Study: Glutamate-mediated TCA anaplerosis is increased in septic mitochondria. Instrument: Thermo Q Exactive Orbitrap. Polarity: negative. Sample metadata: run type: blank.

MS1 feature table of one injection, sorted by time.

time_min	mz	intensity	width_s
23.53	227.143	3.9e6	4
23.53	257.140	2.9e6	6
23.53	567.459	2.0e6	15
23.54	226.140	6.4e6	8
23.54	243.067	1.5e6	5
23.54	580.435	1.4e6	18
23.54	227.139	1.3e6	3
23.54	225.157	1.2e6	4
23.55	226.150	3.9e6	8
23.56	437.224	1.3e6	9
23.59	461.265	9.2e6	14
23.60	73.030	1.0e7	7
23.60	210.146	3.7e6	10
23.61	170.119	1.0e7	28
23.61	200.130	9.4e6	22
23.61	227.143	4.1e6	5
23.61	439.283	3.9e6	14
23.63	226.151	7.9e6	18
23.64	270.172	7.4e6	24
23.64	256.156	4.6e6	18
23.64	202.117	2.2e6	52
23.64	255.144	1.6e6	17
23.64	297.191	1.3e6	15
23.64	171.122	1.2e6	28
23.65	226.140	9.6e6	12
23.65	244.986	8.3e6	14
23.65	180.990	7.4e6	14
23.65	228.975	2.3e6	22
23.65	242.989	1.5e6	13
23.65	437.224	1.2e6	4
23.65	197.021	1.2e6	10
23.66	84.991	1.8e6	19
23.66	226.132	1.2e6	4
23.67	228.152	8.9e6	26
23.67	243.124	1.5e6	27
23.67	225.157	1.5e6	3
23.67	226.134	1.3e6	22
23.68	226.140	9.0e6	13
23.69	227.143	4.7e6	6
23.69	485.325	2.2e6	27
